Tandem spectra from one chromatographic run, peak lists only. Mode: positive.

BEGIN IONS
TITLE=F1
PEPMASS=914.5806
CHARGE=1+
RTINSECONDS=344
95.0869 7
105.0716 10
107.0871 9
119.0875 10
133.1031 8
145.1033 9
147.1190 7
159.1197 11
213.1668 11
337.2578 7
355.2683 100
373.2789 100
391.2896 13
408.3165 32
END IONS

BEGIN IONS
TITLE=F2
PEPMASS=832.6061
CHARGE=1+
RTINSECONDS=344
145.1034 12
159.1190 13
235.1506 12
271.1735 15
317.2306 15
335.2414 37
353.2527 100
355.2688 21
371.2630 55
373.2787 23
389.2740 77
391.2900 18
407.2849 46
424.3112 33
END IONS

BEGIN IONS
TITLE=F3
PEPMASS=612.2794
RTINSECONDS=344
126.0239 100
180.1047 30
208.0666 23
209.1352 19
227.1460 21
335.2421 26
336.2451 27
460.2572 20
461.2615 29
462.2747 32
478.2692 46
479.2722 51
514.2900 25
515.2928 40
END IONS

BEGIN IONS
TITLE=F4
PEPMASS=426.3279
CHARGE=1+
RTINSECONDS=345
81.0710 20
93.0714 14
95.0870 15
105.0715 21
107.0872 14
119.0874 13
133.1031 19
145.1033 14
147.1190 16
159.1193 36
337.2571 17
355.2680 100
373.2788 84
391.2890 23
END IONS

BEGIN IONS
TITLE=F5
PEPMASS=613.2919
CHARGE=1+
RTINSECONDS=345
126.0238 66
157.1036 13
159.1192 13
199.1511 12
208.0669 12
209.1357 20
213.1668 11
227.1467 17
319.2465 22
337.2571 37
462.2738 100
480.2848 55
498.2955 42
516.3068 17
END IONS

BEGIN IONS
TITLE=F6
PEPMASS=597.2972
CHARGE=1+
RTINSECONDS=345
81.0711 8
95.0870 8
107.0872 9
121.1031 7
126.0239 42
133.1032 8
135.1189 7
149.1347 7
201.1670 12
208.0669 8
215.1828 9
339.2730 8
464.2896 100
482.3004 18
END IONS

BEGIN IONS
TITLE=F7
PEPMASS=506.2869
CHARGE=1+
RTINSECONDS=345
81.0711 11
93.0711 8
95.0869 14
105.0716 9
107.0872 15
119.0875 11
133.1034 11
145.1033 12
147.1195 7
159.1191 12
199.1512 9
213.1667 10
355.2681 100
373.2787 89
END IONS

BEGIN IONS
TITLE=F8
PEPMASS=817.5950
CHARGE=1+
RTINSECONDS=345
81.0721 17
95.0870 15
105.0715 16
107.0871 12
133.1032 15
135.1188 12
145.1035 14
147.1190 14
159.1192 32
161.1349 13
337.2574 16
355.2681 100
373.2787 98
391.2896 28
END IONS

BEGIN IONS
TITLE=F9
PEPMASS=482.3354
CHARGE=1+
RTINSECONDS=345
75.0275 100
81.0711 6
92.0543 24
95.0869 6
105.0715 6
107.0871 6
145.1033 5
147.1190 5
159.1193 5
337.2571 7
428.3042 16
429.3058 5
446.3151 23
464.3285 6
END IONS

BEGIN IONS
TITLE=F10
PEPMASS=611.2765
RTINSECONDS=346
126.0239 76
157.1037 15
180.1048 24
208.0669 21
209.1358 14
227.1467 15
235.1517 13
317.2306 16
335.2418 60
460.2585 38
478.2693 100
496.2801 27
514.2908 63
531.3178 17
END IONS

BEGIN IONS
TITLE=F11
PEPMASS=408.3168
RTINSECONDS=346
81.0711 25
95.0870 27
105.0716 29
107.0871 31
119.0875 26
145.1036 28
213.1667 30
353.2524 41
354.2558 94
355.2684 72
371.2634 40
372.2668 100
373.2789 33
390.2774 50
END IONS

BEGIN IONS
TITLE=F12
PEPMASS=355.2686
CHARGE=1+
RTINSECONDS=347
67.0554 9
81.0711 25
93.0714 15
95.0870 13
105.0715 23
107.0873 15
119.0876 13
131.0876 10
133.1033 16
145.1033 17
147.1191 13
159.1194 25
161.1350 14
355.2681 100
END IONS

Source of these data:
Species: Mus musculus
Acquired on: Q Exactive
Title: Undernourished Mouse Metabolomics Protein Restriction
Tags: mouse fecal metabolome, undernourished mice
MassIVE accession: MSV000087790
